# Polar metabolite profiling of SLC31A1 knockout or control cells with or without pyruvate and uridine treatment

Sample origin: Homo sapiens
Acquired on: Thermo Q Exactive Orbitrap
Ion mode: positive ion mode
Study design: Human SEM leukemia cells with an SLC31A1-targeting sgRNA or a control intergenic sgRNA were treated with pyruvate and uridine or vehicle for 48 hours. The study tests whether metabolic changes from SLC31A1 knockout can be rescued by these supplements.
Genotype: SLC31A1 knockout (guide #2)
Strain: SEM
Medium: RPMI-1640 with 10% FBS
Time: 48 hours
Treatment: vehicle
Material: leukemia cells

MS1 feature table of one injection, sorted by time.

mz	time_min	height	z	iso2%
250.988	5.69	3.8e4	-	-
400.253	5.69	3.6e4	-	-
176.139	5.71	2.7e5	-	-
162.076	5.71	2.0e5	-	-
118.082	5.71	1.7e5	-	-
289.091	5.71	1.3e5	-	-
118.092	5.71	6.6e4	-	-
300.064	5.71	6.3e4	-	-
290.268	5.71	6.2e4	-	-
305.102	5.71	6.1e4	-	-
147.076	5.71	4.3e4	-	-
215.074	5.71	3.2e4	-	-
103.058	5.74	2.8e5	-	-
131.081	5.74	2.3e5	-	-
81.045	5.74	1.9e5	-	-
390.119	5.74	1.1e5	-	-
221.092	5.74	6.1e4	-	-
233.113	5.74	5.6e4	-	-
367.004	5.74	5.3e4	-	-
203.062	5.74	4.5e4	-	-
198.149	5.74	4.2e4	-	-
80.049	5.74	3.7e4	-	-
306.098	5.76	2.4e5	1	-
132.107	5.76	9.9e4	-	-
132.098	5.76	9.6e4	-	-
560.043	5.76	8.8e4	-	-
113.071	5.76	8.4e4	-	-
79.029	5.76	5.6e4	-	-
132.142	5.76	5.2e4	-	-
123.040	5.76	3.4e4	-	-
263.095	5.76	3.4e4	-	-
186.089	5.76	3.2e4	-	-
722.505	5.76	3.0e4	-	-
536.165	5.76	2.6e4	-	-
413.992	5.79	1.2e5	-	-
141.123	5.79	6.6e4	-	-
175.107	5.79	6.3e4	-	-
288.088	5.79	4.5e4	-	-
209.153	5.79	4.1e4	-	-
218.113	5.79	3.6e4	-	-
168.090	5.79	2.8e4	-	-
138.116	5.81	3.8e5	-	-
319.065	5.81	1.2e5	-	-
680.473	5.81	7.1e4	-	-
420.317	5.81	6.3e4	-	-
91.107	5.81	6.3e4	-	-
358.367	5.81	6.2e4	-	-
134.109	5.81	4.1e4	-	-
207.124	5.81	3.6e4	-	-
261.108	5.81	2.7e4	-	-
90.055	5.83	4.0e5	-	-
197.092	5.83	1.2e5	-	-
118.090	5.83	1.0e5	-	-
124.063	5.83	1.0e5	-	-
180.145	5.83	8.9e4	-	-
136.022	5.83	5.8e4	-	-
138.122	5.83	5.7e4	-	-
240.142	5.83	4.7e4	-	-
198.043	5.83	3.8e4	-	-
157.170	5.83	3.8e4	-	-
814.966	5.83	3.5e4	-	-
313.175	5.83	3.5e4	-	-
130.159	5.86	4.0e5	-	-
450.932	5.86	2.2e5	1	-
253.082	5.86	1.9e5	-	-
225.087	5.86	1.6e5	-	-
294.081	5.86	1.3e5	-	-
190.071	5.86	9.7e4	-	-
232.154	5.86	9.2e4	-	-
133.099	5.86	6.6e4	-	-
194.085	5.86	6.3e4	-	-
90.547	5.86	6.3e4	-	-
118.051	5.86	5.6e4	-	-
234.133	5.86	5.0e4	-	-
135.055	5.86	3.5e4	-	-
182.190	5.86	3.3e4	-	-
159.113	5.86	3.2e4	-	-
169.097	5.86	3.2e4	-	-
157.097	5.86	3.0e4	-	-
275.069	5.88	1.0e5	-	-
210.061	5.88	6.5e4	-	-
202.180	5.88	5.3e4	-	-
240.050	5.88	4.7e4	-	-
205.107	5.88	4.5e4	-	-
147.055	5.88	4.3e4	-	-
270.103	5.88	3.8e4	-	-
144.102	5.88	2.9e4	-	-
320.077	5.91	1.3e5	-	-
134.117	5.91	1.2e5	-	-
154.074	5.91	6.4e4	-	-
180.032	5.91	3.8e4	-	-
140.034	5.91	2.8e4	-	-
90.055	5.93	3.9e5	-	-
120.061	5.93	1.1e5	-	-
104.059	5.93	1.1e5	-	-
268.104	5.93	5.4e4	-	-
235.081	5.93	4.6e4	-	-
243.097	5.93	3.1e4	-	-
140.070	5.93	2.9e4	-	-
187.180	5.96	4.9e4	-	-
120.072	5.96	4.0e4	-	-
181.097	5.96	3.5e4	-	-
245.194	5.96	3.1e4	-	-
120.070	5.98	1.2e5	-	-
204.100	5.98	4.2e4	-	-
154.044	5.98	4.0e4	-	-
315.174	5.98	3.5e4	-	-
263.069	5.98	3.4e4	-	-
72.044	6.01	4.1e5	-	-
338.088	6.01	5.7e4	-	-
222.116	6.01	4.6e4	-	-
131.162	6.01	4.3e4	-	-
237.196	6.01	3.9e4	-	-
227.139	6.01	3.3e4	-	-
344.115	6.01	2.9e4	-	-
102.082	6.03	9.0e4	-	-
120.100	6.03	7.1e4	-	-
144.081	6.03	6.1e4	-	-
302.067	6.03	5.0e4	-	-
319.093	6.03	4.1e4	-	-
110.060	6.03	3.8e4	-	-
250.988	6.03	3.4e4	-	-
169.061	6.03	2.9e4	-	-
277.200	6.03	2.6e4	-	-
74.060	6.06	2.0e5	-	-
517.040	6.06	1.5e5	-	-
160.060	6.06	1.4e5	-	-
576.002	6.06	1.1e5	-	-
912.005	6.06	1.1e5	1	-
137.045	6.06	9.9e4	-	-
146.060	6.06	8.1e4	-	-
121.062	6.06	7.5e4	-	-
148.097	6.06	4.6e4	-	-
132.081	6.06	3.7e4	-	-
247.109	6.06	3.7e4	-	-
722.505	6.06	3.5e4	-	-
152.071	6.06	3.3e4	-	-
178.035	6.06	3.3e4	-	-
182.190	6.06	3.2e4	-	-
122.070	6.08	1.4e5	-	-
270.119	6.08	1.2e5	-	-
161.092	6.08	1.2e5	-	-
272.135	6.08	8.7e4	-	-
155.075	6.08	6.9e4	-	-
159.092	6.08	5.4e4	-	-
205.082	6.08	4.7e4	-	-
197.056	6.08	4.7e4	-	-
123.080	6.08	4.3e4	-	-
162.009	6.08	3.6e4	-	-
113.023	6.10	6.3e4	-	-
498.027	6.10	5.5e4	-	-
118.065	6.10	4.3e4	-	-
273.108	6.10	4.2e4	-	-
335.014	6.10	3.7e4	-	-
557.991	6.10	3.4e4	-	-
229.099	6.10	3.4e4	-	-
109.063	6.13	2.2e5	-	-
250.109	6.13	1.1e5	-	-
140.044	6.13	1.0e5	-	-
518.033	6.13	5.3e4	-	-
162.055	6.13	3.7e4	-	-
251.046	6.13	3.2e4	-	-
384.294	6.13	3.0e4	-	-
158.068	6.15	3.2e5	-	-
120.080	6.15	9.9e4	-	-
150.056	6.15	6.9e4	-	-
477.949	6.15	6.3e4	-	-
90.108	6.15	5.5e4	-	-
156.079	6.15	4.7e4	-	-
842.943	6.15	4.4e4	-	-
237.169	6.15	3.6e4	-	-
198.076	6.15	3.0e4	-	-
217.107	6.15	2.7e4	-	-
155.069	6.18	3.4e5	-	-
102.058	6.18	1.6e5	-	-
102.028	6.18	5.9e4	-	-
120.101	6.18	4.5e4	-	-
681.476	6.18	3.5e4	-	-
209.153	6.18	3.4e4	-	-
577.005	6.18	3.2e4	-	-
526.431	6.18	3.1e4	-	-
157.097	6.18	2.8e4	-	-
100.112	6.20	3.3e5	-	-
157.071	6.20	6.1e4	-	-
408.112	6.20	4.4e4	-	-
286.248	6.20	3.6e4	-	-
163.075	6.20	3.3e4	-	-
99.055	6.20	3.2e4	-	-
115.123	6.20	3.0e4	-	-
286.139	6.23	1.4e5	-	-
185.165	6.23	6.1e4	-	-
158.076	6.23	4.6e4	-	-
227.212	6.23	4.2e4	-	-
149.060	6.23	3.7e4	-	-
403.304	6.23	2.9e4	-	-
200.055	6.23	2.8e4	-	-
233.084	6.25	6.3e4	-	-
212.055	6.25	3.8e4	-	-
136.039	6.28	3.1e4	-	-
172.097	6.28	2.9e4	-	-
870.939	6.28	2.8e4	-	-
159.076	6.30	3.9e5	1	-
184.108	6.30	1.6e5	-	-
102.083	6.30	4.6e4	-	-
215.074	6.30	3.2e4	-	-
102.128	6.35	1.7e5	-	-
182.067	6.35	1.4e5	-	-
836.905	6.35	1.2e5	-	-
293.097	6.35	8.7e4	-	-
90.547	6.35	7.1e4	-	-
371.314	6.35	3.1e4	-	-
178.050	6.35	3.0e4	-	-
294.054	6.35	2.7e4	-	-
170.117	6.38	6.7e4	-	-
352.013	6.38	4.1e4	-	-
74.096	6.40	2.9e5	-	-
168.011	6.40	1.7e5	-	-
364.988	6.43	1.2e5	-	-
118.123	6.43	4.6e4	-	-
147.076	6.43	3.6e4	-	-
236.149	6.43	2.9e4	-	-
218.175	6.43	2.8e4	-	-
169.973	6.43	2.7e4	-	-
178.123	6.45	2.1e5	1	-
204.134	6.45	3.4e4	-	-
152.057	6.47	1.3e5	-	-
413.993	6.47	1.3e5	-	-
162.112	6.47	9.3e4	-	-
722.505	6.47	2.9e4	-	-
193.143	6.50	2.9e4	-	-
103.058	6.52	3.6e5	-	-
90.091	6.52	2.5e5	-	-
188.128	6.52	1.2e5	-	-
146.045	6.52	7.6e4	-	-
440.942	6.52	7.1e4	-	-
398.975	6.52	3.8e4	-	-
124.021	6.52	3.5e4	-	-
215.139	6.52	3.2e4	-	-
167.089	6.55	3.7e4	-	-
351.009	6.57	2.2e5	-	-
380.089	6.57	1.2e5	-	-
247.128	6.57	5.9e4	-	-
259.044	6.57	2.6e4	-	-
74.096	6.60	3.3e5	-	-
569.171	6.60	3.3e4	-	-
212.103	6.60	3.1e4	-	-
94.065	6.62	2.8e4	-	-
161.165	6.65	2.2e5	-	-
561.071	6.65	5.1e4	-	-
173.165	6.65	4.7e4	-	-
115.123	6.70	5.3e4	-	-
178.107	6.70	3.1e4	-	-
439.062	6.70	2.7e4	-	-
544.033	6.70	2.7e4	-	-
130.086	6.72	9.1e4	-	-
516.979	6.72	4.3e4	-	-
461.971	6.72	4.0e4	-	-
148.097	6.75	1.1e5	-	-
120.061	6.75	1.0e5	-	-
602.000	6.75	6.9e4	1	-
182.045	6.75	3.6e4	-	-
514.088	6.75	3.2e4	-	-
202.119	6.77	1.7e5	-	-
337.104	6.77	5.9e4	-	-
416.099	6.77	4.8e4	-	-
197.056	6.77	4.2e4	-	-
524.023	6.77	3.9e4	-	-
250.987	6.77	3.3e4	-	-
679.971	6.77	3.2e4	-	-
271.038	6.77	2.8e4	-	-
477.985	6.77	2.6e4	-	-
129.102	6.80	2.8e5	-	-
146.062	6.80	1.3e5	-	-
247.109	6.80	1.3e5	-	-
120.069	6.80	1.2e5	-	-
501.001	6.80	1.1e5	1	-
263.069	6.80	8.5e4	-	-
224.039	6.80	6.4e4	-	-
124.024	6.80	4.7e4	-	-
145.065	6.80	4.2e4	-	-
286.248	6.80	3.7e4	-	-
198.043	6.80	3.3e4	-	-
167.034	6.80	2.9e4	-	-
103.039	6.82	2.1e5	-	-
157.133	6.82	1.0e5	-	-
222.055	6.82	8.9e4	-	-
246.113	6.82	3.4e4	-	-
120.061	6.85	1.1e5	-	-
120.071	6.85	4.9e4	-	-
128.051	6.85	4.7e4	-	-
146.165	6.85	3.4e4	-	-
144.102	6.85	2.6e4	-	-
434.933	6.87	2.9e5	-	-
206.077	6.87	2.9e5	-	-
419.963	6.87	2.0e5	-	-
459.974	6.87	1.5e5	1	-
420.954	6.87	1.1e5	-	-
557.991	6.87	8.0e4	-	-
349.140	6.87	6.4e4	-	-
912.005	6.87	6.3e4	-	-
90.547	6.87	6.2e4	-	-
120.030	6.87	5.8e4	-	-
831.903	6.87	3.4e4	-	-
502.999	6.87	3.0e4	-	-
221.092	6.87	3.0e4	-	-
294.054	6.87	2.8e4	-	-
180.032	6.87	2.8e4	-	-
219.097	6.90	3.8e5	-	-
287.087	6.90	1.9e5	-	-
120.070	6.90	1.3e5	-	-
513.084	6.90	1.2e5	-	-
817.928	6.90	1.1e5	1	-
257.113	6.90	4.7e4	-	-
208.075	6.90	3.9e4	-	-
88.112	6.92	3.4e5	-	-
836.905	6.92	2.2e5	-	-
181.028	6.92	1.9e5	-	-
164.092	6.92	7.8e4	-	-
271.092	6.92	6.9e4	-	-
114.055	6.92	5.5e4	-	-
129.066	6.92	4.4e4	-	-
228.098	6.92	3.7e4	-	-
72.081	6.95	3.9e5	-	-
157.061	6.95	3.9e5	-	-
245.076	6.95	2.5e5	-	-
358.123	6.95	2.2e5	-	-
367.003	6.95	1.8e5	-	-
436.141	6.95	1.7e5	-	-
188.092	6.95	1.4e5	-	-
277.055	6.95	1.3e5	-	-
205.082	6.95	1.0e5	-	-
454.054	6.95	1.0e5	-	-
310.112	6.95	9.9e4	-	-
276.107	6.95	9.9e4	-	-
205.118	6.95	9.3e4	-	-
361.123	6.95	8.4e4	-	-
306.117	6.95	7.0e4	-	-
299.075	6.95	6.4e4	-	-
653.100	6.95	6.1e4	-	-
294.117	6.95	5.6e4	-	-
277.074	6.95	5.4e4	-	-
293.086	6.95	5.2e4	-	-
140.070	6.95	5.1e4	-	-
159.113	6.95	4.9e4	-	-
435.937	6.95	4.7e4	-	-
178.035	6.95	4.3e4	-	-
284.098	6.95	4.1e4	-	-
455.031	6.95	3.8e4	-	-
194.048	6.97	2.0e5	-	-
317.085	6.97	1.4e5	-	-
195.076	6.97	1.2e5	-	-
123.097	6.97	1.1e5	-	-
319.081	6.97	5.8e4	-	-
436.930	6.97	5.8e4	-	-
317.096	6.97	4.2e4	-	-
300.064	6.97	4.0e4	-	-
168.069	6.97	3.7e4	-	-
387.102	6.99	3.0e5	-	-
320.077	6.99	2.2e5	-	-
160.133	6.99	2.1e5	-	-
306.081	6.99	1.6e5	-	-
182.048	6.99	1.3e5	-	-
837.908	6.99	8.8e4	1	-
329.086	6.99	7.7e4	-	-
295.052	6.99	7.2e4	-	-
328.063	6.99	5.6e4	-	-
218.066	6.99	5.1e4	-	-
286.091	6.99	4.6e4	-	-
223.095	6.99	4.3e4	-	-
273.060	6.99	4.1e4	-	-
140.034	6.99	4.1e4	-	-
198.087	6.99	3.7e4	-	-
116.066	7.02	4.2e5	-	-
116.065	7.02	2.5e5	-	-
120.063	7.02	1.4e5	-	-
401.069	7.02	1.3e5	-	-
305.097	7.02	1.3e5	-	-
244.080	7.02	1.2e5	-	-
431.091	7.02	8.9e4	-	-
124.024	7.02	7.8e4	-	-
158.045	7.02	7.7e4	-	-
852.880	7.02	6.7e4	-	-
721.501	7.02	6.4e4	-	-
441.060	7.02	6.1e4	-	-
333.080	7.02	6.0e4	-	-
308.097	7.02	5.6e4	-	-
431.077	7.02	5.1e4	-	-
601.333	7.02	4.3e4	-	-
167.048	7.04	1.0e5	-	-
162.009	7.04	8.1e4	-	-
404.117	7.04	6.8e4	-	-
413.140	7.04	5.9e4	-	-
479.186	7.04	5.3e4	-	-
170.129	7.07	2.9e5	-	-
156.102	7.07	2.9e5	-	-
191.102	7.07	2.2e5	-	-
538.004	7.07	1.6e5	-	-
433.107	7.07	1.5e5	-	-
442.098	7.07	1.3e5	-	-
413.067	7.07	8.5e4	-	-
